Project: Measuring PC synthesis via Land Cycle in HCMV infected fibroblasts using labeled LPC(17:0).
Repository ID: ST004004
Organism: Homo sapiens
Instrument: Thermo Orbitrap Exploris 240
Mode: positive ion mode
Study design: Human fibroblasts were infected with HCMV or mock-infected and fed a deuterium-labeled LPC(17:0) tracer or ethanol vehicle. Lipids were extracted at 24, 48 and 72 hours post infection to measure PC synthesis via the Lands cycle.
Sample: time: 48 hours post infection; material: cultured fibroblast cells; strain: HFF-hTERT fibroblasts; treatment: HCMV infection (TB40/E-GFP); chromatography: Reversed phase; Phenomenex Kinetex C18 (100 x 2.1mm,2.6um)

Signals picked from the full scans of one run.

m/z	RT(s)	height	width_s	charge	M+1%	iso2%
923.5001	410	1.8e5	6	-	-	-
419.2428	410	1.6e5	15	-	-	-
377.2152	410	1.6e5	31	-	-	-
810.5997	410	4.1e5	13	1	44	-
764.5335	410	2.3e5	15	-	-	-
359.2046	410	2.2e5	28	-	-	-
826.5941	411	1.9e5	14	-	-	-
651.5668	412	3.7e5	7	1	40	-
806.4905	412	2.7e5	14	1	69	-
611.6079	412	2.1e5	4	-	-	-
860.5312	412	1.6e5	5	-	-	-
804.5381	412	1.2e5	9	-	-	-
817.5444	412	1.2e5	6	-	-	-
510.4878	413	5.8e5	3	-	-	-
1249.8144	413	5.0e5	4	1	77	-
532.4699	413	4.4e5	3	-	-	-
442.2281	413	2.0e5	11	-	-	-
479.3196	413	1.8e5	15	-	-	-
786.5143	413	1.5e5	5	-	-	-
400.1812	413	1.5e5	10	-	-	-
998.2870	414	4.8e5	2	1	82	55
838.5485	414	3.3e5	7	-	-	-
665.5300	414	2.3e5	11	-	-	-
611.1836	414	1.9e5	15	-	-	-
274.2738	414	1.1e5	8	-	-	-
570.4806	414	9.9e4	5	-	-	-
613.5143	415	5.2e5	5	1	34	-
854.5677	415	4.7e5	15	1	72	-
840.6097	415	2.3e5	13	1	57	-
870.5214	415	2.2e5	11	1	51	-
279.1589	415	1.6e5	11	-	-	-
796.5064	415	4.8e5	8	1	37	-
668.5820	415	4.3e5	6	1	69	-
793.5564	415	3.7e5	19	-	-	-
820.5062	415	3.0e5	5	-	-	-
880.5060	415	2.9e5	11	1	65	-
832.5065	415	2.7e5	11	-	-	-
423.2142	415	2.7e5	155	-	-	-
1159.9288	415	2.3e5	6	-	-	-
636.4959	415	1.6e5	14	-	-	-
710.5497	415	1.6e5	8	-	-	-
786.4777	415	1.5e5	4	-	-	-
279.0931	415	9.4e4	7	-	-	-
734.5689	416	6.2e5	5	1	50	-
766.5946	416	2.8e5	8	1	56	-
669.6216	416	1.7e5	3	-	-	-
814.5489	416	1.5e5	7	-	-	-
965.6152	416	1.2e5	4	-	-	-
751.5713	417	6.6e5	7	-	-	-
385.3464	417	4.8e5	4	-	-	-
724.5695	417	3.1e5	4	-	-	-
453.3937	417	2.8e5	8	-	-	-
530.4202	417	2.8e5	11	-	-	-
483.2715	417	2.5e5	8	-	-	-
770.5595	417	2.1e5	7	-	-	-
813.4964	417	1.8e5	7	-	-	-
542.4260	417	1.3e5	8	-	-	-
912.6361	418	1.9e5	3	-	-	-
1462.8753	418	1.7e5	3	-	-	-
856.5056	418	1.5e5	4	-	-	-
891.6579	418	1.3e5	3	-	-	-
444.4410	418	1.2e5	4	-	-	-
414.2696	418	1.2e5	5	-	-	-
712.4877	419	3.2e5	7	-	-	-
1440.8930	419	2.9e5	4	1	90	-
668.6180	419	2.2e5	8	-	-	-
550.3525	419	1.1e5	7	-	-	-
677.5820	419	6.3e5	7	-	-	-
693.6133	419	3.3e5	11	1	52	-
795.5586	419	2.7e5	6	-	-	-
832.2393	419	2.1e5	11	-	-	-
528.4104	419	1.3e5	4	-	-	-
1001.5299	420	2.3e5	3	-	-	-
937.5566	420	1.6e5	6	-	-	-
804.6103	420	1.6e5	7	-	-	-
990.6988	421	6.4e5	4	1	55	-
558.4850	421	6.1e5	3	-	-	-
1194.8159	421	4.4e5	6	1	88	-
835.5275	421	3.1e5	11	-	-	-
909.5420	421	2.8e5	7	1	81	-
500.4823	421	2.6e5	3	-	-	-
1800.1333	421	2.1e5	3	-	-	-
688.5271	422	2.3e5	11	-	-	-
738.5421	422	2.0e5	10	-	-	-
858.5848	422	1.8e5	10	-	-	-
526.3159	422	1.8e5	29	-	-	-
549.4874	422	1.7e5	9	-	-	-
777.5455	423	7.0e5	6	1	29	-
810.5245	423	6.6e5	17	1	47	-
418.2587	423	5.8e5	15	-	-	-
739.5711	423	5.4e5	9	-	-	-
1310.8381	423	5.2e5	6	-	-	-
746.5109	423	3.8e5	3	-	-	-
860.5404	423	3.7e5	7	-	-	-
798.5250	423	3.3e5	13	-	-	-
502.3525	423	2.6e5	19	-	-	-
395.2257	423	2.6e5	28	-	-	-
724.5272	423	2.4e5	6	-	-	-
880.5837	423	2.1e5	5	-	-	-
834.5843	423	1.9e5	12	-	-	-
